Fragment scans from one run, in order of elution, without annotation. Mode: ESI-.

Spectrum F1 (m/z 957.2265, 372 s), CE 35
645.737 100
614.617 99
259.919 96
606.625 89
247.944 87
248.255 81
220.989 80
531.233 80

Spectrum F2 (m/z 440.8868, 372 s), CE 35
304.913 100
174.955 93
146.961 34
367.991 19
93.992 19
99.963 18
188.860 17
113.953 17
79.976 17

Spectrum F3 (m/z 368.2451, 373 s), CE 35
324.092 100
296.096 75
224.076 65
268.066 36
341.286 27
302.196 24
104.967 22

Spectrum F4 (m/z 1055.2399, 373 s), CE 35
165.040 100
248.912 89
223.027 88
596.492 86
808.828 84
321.309 84
467.963 82
267.146 76
174.197 71
173.188 68
170.892 68
125.120 60

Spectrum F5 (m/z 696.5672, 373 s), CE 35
173.406 100
107.171 9
107.186 8
564.591 8
136.257 8
227.556 8
110.077 8
114.236 7
172.861 7
87.126 7
133.497 7

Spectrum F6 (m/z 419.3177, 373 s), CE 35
89.024 100
357.282 51
216.944 36
148.956 36
375.273 35
134.847 27
194.806 25
113.062 23
78.983 23
119.132 23

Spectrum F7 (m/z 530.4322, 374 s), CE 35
84.008 100
156.129 39
287.046 34
247.012 34
211.871 34
161.156 30
116.879 29
110.073 29

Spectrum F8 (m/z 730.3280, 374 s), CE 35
684.436 100
462.288 84
552.339 81
594.385 76
158.976 33
100.934 27
115.920 22
375.239 20
713.826 10
251.746 10
590.221 10
344.047 10
120.037 9
261.194 9
103.916 9
112.978 9
97.996 8

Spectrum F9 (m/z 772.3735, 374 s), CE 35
594.381 100
462.285 80
726.551 79
726.476 67
158.974 52
100.933 40
115.920 31
375.236 22
755.164 21
702.636 18
395.013 18
628.556 17
512.806 17
325.402 16
241.158 16
446.395 16
528.470 15
165.818 12
124.029 11
105.917 9

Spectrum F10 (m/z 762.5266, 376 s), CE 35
726.550 100
762.528 76
716.564 41
542.067 23
468.526 23
278.184 22
587.077 22
345.075 21
107.137 20
264.844 20
107.141 19
124.964 16
163.025 15
139.918 15
107.971 13
109.119 12

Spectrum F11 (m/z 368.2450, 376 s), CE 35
324.092 100
224.076 72
296.096 59
199.044 39
124.872 19
173.948 18
181.034 18
226.019 17
107.059 17
271.762 16
179.211 16
86.120 14

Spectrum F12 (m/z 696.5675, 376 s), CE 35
278.207 100
469.432 100
93.888 97
536.070 93

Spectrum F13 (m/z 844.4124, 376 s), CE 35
158.974 100
100.933 93
646.233 80
115.920 74
155.874 68
185.942 65
147.121 61
107.092 49

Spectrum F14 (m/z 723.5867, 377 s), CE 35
390.386 100
667.730 95
124.071 89
528.673 88
258.077 84
541.404 83
219.966 78
375.350 75
100.046 74
118.964 74

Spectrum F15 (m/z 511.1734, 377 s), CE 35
333.071 100
465.169 65
102.956 49
238.931 32
315.061 28
112.985 24
238.870 23
338.131 18
155.077 17
320.855 17
102.974 16
379.147 16
332.885 16
156.933 16
226.072 16
92.079 15
331.716 14

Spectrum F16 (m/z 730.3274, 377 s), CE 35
684.436 100
552.338 90
462.288 83
594.386 46
158.976 28
100.933 19
115.921 15
375.240 12
657.429 9
247.095 9
521.049 8
318.324 8
538.284 8

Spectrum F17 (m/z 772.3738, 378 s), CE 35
726.549 100
546.486 19
594.380 13
462.283 10
564.496 8
726.479 8
100.933 6
158.974 6
115.920 4
225.221 4

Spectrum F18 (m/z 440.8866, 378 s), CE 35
174.955 100
304.913 93
146.961 51
124.869 26
372.326 22
134.996 22
174.108 22
284.344 21
164.181 20

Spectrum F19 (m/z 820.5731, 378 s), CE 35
100.933 100
158.974 85
115.920 44
376.795 36
344.328 31
133.137 23
112.985 23
107.104 19

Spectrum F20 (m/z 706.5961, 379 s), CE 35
660.596 100
642.586 61
271.228 36
386.343 28
257.212 21
107.136 14
494.751 13
392.166 12
237.222 12
365.255 11
324.222 11
536.472 11
408.126 10
263.831 10
85.889 10
203.121 10
361.314 10

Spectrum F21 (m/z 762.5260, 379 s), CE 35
628.521 100
718.570 83
726.549 26
627.516 23
538.748 17
337.680 16
430.450 14
267.046 13
200.767 12
142.971 10
107.082 8
94.869 6

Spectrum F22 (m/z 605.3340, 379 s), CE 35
158.975 100
100.933 94
115.920 57
279.230 19
467.455 12
121.944 12
112.985 12
589.015 12
160.977 10
199.776 10

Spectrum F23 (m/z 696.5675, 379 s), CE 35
696.569 100
336.302 84
355.171 77
350.863 75
328.204 72
313.962 72
123.002 70

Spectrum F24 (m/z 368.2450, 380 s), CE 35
324.092 100
224.076 50
296.097 43
199.044 23
202.901 22
89.902 20
354.979 19
279.012 18
361.898 18
114.950 16

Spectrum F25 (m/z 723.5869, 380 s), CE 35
567.179 100
207.021 95
434.220 87
102.128 85
437.095 85
673.406 82
409.422 81
484.500 79
198.910 78
153.976 77
208.143 75

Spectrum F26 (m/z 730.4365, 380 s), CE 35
686.431 100
596.380 74
554.335 52
464.285 46
463.286 37
609.081 34
327.825 29
585.547 28
128.965 23
107.128 22

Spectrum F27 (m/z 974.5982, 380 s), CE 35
860.604 100
738.406 43
478.943 41
223.869 40
735.145 37
608.315 37
225.905 36
338.410 36
365.154 36
112.985 33
275.182 33
143.160 27
121.977 25
118.156 25
105.014 22
128.005 22
107.130 21

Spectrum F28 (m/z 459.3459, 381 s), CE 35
459.346 100
186.928 68
193.049 44
254.915 42
165.055 33
186.938 21
124.891 16
158.975 14
100.933 13
322.906 12
244.742 11
232.004 10
247.146 10

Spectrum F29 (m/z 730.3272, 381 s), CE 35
684.435 100
462.288 77
552.339 67
594.386 45
100.934 28
158.975 16
375.241 15
115.921 11
258.085 8
111.948 8
137.159 8
93.883 7
95.119 7

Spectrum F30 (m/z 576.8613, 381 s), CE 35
304.912 100
174.955 65
558.421 28
563.480 18
112.919 16
80.041 15
262.181 15
462.508 15
126.925 14
409.261 14
75.108 14
241.814 14
102.097 13

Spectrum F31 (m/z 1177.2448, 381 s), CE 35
227.261 100
712.384 98
429.349 97
207.829 84
232.761 82
139.154 73
165.819 73

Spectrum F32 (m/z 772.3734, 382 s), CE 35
726.550 100
594.381 28
726.477 23
462.284 16
158.975 14
100.933 13
546.485 10
564.495 8
489.326 5
507.395 4
280.005 4
115.920 4
399.234 4
158.939 4
237.115 4
412.005 4
101.024 3
213.065 3
89.024 3

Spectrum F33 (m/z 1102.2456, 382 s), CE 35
165.040 100
217.047 86
816.619 84
330.398 83
649.657 80
1036.313 79
1043.526 78
515.311 77
344.757 75
291.747 74
517.856 73
347.852 73
313.936 70
232.063 70
735.115 68
273.151 66
265.870 63
163.939 62
135.975 51

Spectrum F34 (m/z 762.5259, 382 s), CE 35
762.523 100
726.553 93
473.327 55
547.296 53
678.996 51
602.014 47
154.804 41
186.147 40
146.889 38
125.044 33
106.126 32
119.847 30
88.882 23

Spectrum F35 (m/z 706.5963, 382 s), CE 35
660.597 100
271.227 66
642.585 46
449.883 43
612.581 41
174.956 39
198.126 38
540.357 38
110.048 38
176.813 37
131.029 36
389.927 36

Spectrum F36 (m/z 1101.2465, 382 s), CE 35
223.027 100
636.323 43
580.337 41
165.040 40
590.048 39
381.029 39
967.805 38
1022.649 36
156.171 28
150.962 27
116.103 23

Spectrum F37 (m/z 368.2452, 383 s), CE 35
324.092 100
296.097 50
224.076 28
268.065 26
199.044 24
361.243 16
266.011 15
183.049 15
305.362 15
140.135 14
101.067 14

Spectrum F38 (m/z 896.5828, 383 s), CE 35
896.584 100
867.491 62
578.768 59
244.234 57
289.270 53
187.988 52
262.882 52
312.072 50
454.469 49
227.739 47
204.243 46
111.059 35
98.954 32

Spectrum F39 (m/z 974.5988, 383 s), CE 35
860.609 100
506.473 30
821.900 29
201.257 29
487.195 28
112.985 28
429.477 24
253.861 23
173.155 23
394.417 23
184.217 22
406.008 22
177.083 20
131.986 20
102.129 12

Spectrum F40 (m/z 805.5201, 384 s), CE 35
627.518 100
759.615 56
102.956 13
687.540 7
286.217 6
335.157 5
404.061 5
159.131 5
340.220 5
169.221 4
130.140 4
115.989 4

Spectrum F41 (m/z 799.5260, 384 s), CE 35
96.959 100
799.529 71
576.322 33
698.536 31
257.985 26
96.969 25
225.285 25
541.957 24
113.015 22
147.844 21
121.869 20
102.942 15
113.124 15
96.962 14
90.029 12

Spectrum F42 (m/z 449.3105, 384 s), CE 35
400.855 100
255.807 89
169.950 88
154.934 86
421.344 85
204.093 76
72.968 75

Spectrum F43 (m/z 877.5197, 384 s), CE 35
174.955 100
146.960 41
699.559 26
741.607 23
504.222 15
155.015 13
673.228 12
614.032 12
225.917 12
173.844 12
142.894 10
118.966 10
105.892 9
105.096 8
118.888 7
107.869 7
91.100 7

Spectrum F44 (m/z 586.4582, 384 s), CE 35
540.353 100
480.296 99
586.451 79
116.902 39
107.044 35
167.024 34
259.801 34
76.983 33

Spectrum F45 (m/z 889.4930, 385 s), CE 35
821.507 100
687.541 67
442.427 30
312.365 30
317.276 26
245.949 25
387.139 24
224.059 22
140.918 21
106.078 15

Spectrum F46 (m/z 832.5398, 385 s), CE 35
786.448 100
129.975 95
480.124 64
310.943 63
295.799 61
310.379 58
648.655 53
688.545 52
271.329 51
164.905 47
169.064 47
132.832 46
158.139 43
173.820 42
98.041 33

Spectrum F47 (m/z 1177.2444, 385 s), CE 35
257.154 100
1020.535 96
591.313 96
467.371 89
1087.638 85
1016.566 80
1133.700 80
907.168 79
590.669 77
645.923 75
180.022 75
516.693 72
189.221 68
164.079 61
143.023 59

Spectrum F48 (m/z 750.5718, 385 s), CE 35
690.551 100
689.547 14
168.042 11
688.544 9
170.046 4
169.046 3

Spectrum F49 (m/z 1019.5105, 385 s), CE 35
112.985 100
248.959 61
180.972 27
479.111 18
316.946 17
842.717 17
357.382 16
153.188 14
118.920 13
138.123 12
111.011 12
110.891 11

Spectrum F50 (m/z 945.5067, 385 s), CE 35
174.955 100
146.960 26
242.942 15
185.204 8
415.349 8
342.948 8
746.392 7
559.497 7
443.694 7
125.030 6
169.028 5
103.103 5
119.100 5
98.885 4

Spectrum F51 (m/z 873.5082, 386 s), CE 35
687.541 100
102.956 69
546.496 28
318.136 27
626.676 24
557.012 23
256.135 22
332.785 21
254.321 21
437.153 21
154.202 19
112.985 19
118.938 14
94.976 13
119.909 13
103.965 12

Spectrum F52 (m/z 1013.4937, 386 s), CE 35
174.955 100
242.942 79
146.961 32
631.104 23
233.148 22
1004.472 19
310.930 19
810.273 19
398.843 17
368.400 16
172.988 16
354.171 15
156.152 14
109.980 12
128.072 12
135.031 11

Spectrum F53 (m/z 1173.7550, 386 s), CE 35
1173.755 100
257.153 18
387.216 5
955.588 5
277.179 4
459.235 3
605.383 3
771.533 3
935.706 2
425.411 2
650.005 2
607.819 2
840.818 2
877.060 2
236.214 2
327.768 1
514.839 1
222.941 1
115.958 1
115.839 1

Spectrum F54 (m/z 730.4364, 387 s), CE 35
553.341 100
685.438 84
463.290 78
595.388 75
462.288 40
552.339 29
594.385 23
658.225 14
448.279 12
114.966 12
309.848 11
125.053 11
210.058 10
444.296 9
196.855 9
94.899 9
133.092 8

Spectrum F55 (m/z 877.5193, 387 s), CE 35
174.955 100
146.960 45
699.558 22
741.604 19
831.657 12
118.966 6
804.131 5
502.473 5
340.283 5
286.962 4
292.867 4
131.030 3

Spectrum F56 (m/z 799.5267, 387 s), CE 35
96.959 100
799.530 62
96.969 28
687.542 20
710.131 11
371.012 10
266.893 10
187.891 10
275.983 10
259.771 10
223.264 10
254.883 10
159.968 9
298.734 9
113.080 6
98.040 5
93.051 5
93.980 4

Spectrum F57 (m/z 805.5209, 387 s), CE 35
627.518 100
759.615 50
102.956 30
687.541 18
645.556 7
361.937 5
175.975 5
726.819 5
283.135 5
149.809 4
116.873 4
113.071 3

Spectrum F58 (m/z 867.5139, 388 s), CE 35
96.959 100
164.947 52
164.926 34
164.955 33
136.931 30
799.521 28
96.969 28
337.342 28
831.560 28
604.733 27
242.895 25
408.875 25
369.355 25
274.166 24
389.299 22
159.062 21
148.983 19
139.864 18

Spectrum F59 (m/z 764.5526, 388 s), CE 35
628.521 100
718.572 65
687.541 31
627.520 21
764.553 21
465.527 10
393.971 9
483.276 9
321.012 9
229.813 8
128.881 6

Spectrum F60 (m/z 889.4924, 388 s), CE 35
687.543 100
821.507 97
186.927 48
247.879 37
334.714 35
156.017 28
119.916 25
105.869 23

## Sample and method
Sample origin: Homo sapiens
Instrument: Obitrap ID-X Tribrid
Sample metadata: material: tibial bone; time: 790 days post-mortem; method: HILIC, negative ESI, metabolomics; decomposition stage: Skeletonised; clinical group: deceased body donor
Study: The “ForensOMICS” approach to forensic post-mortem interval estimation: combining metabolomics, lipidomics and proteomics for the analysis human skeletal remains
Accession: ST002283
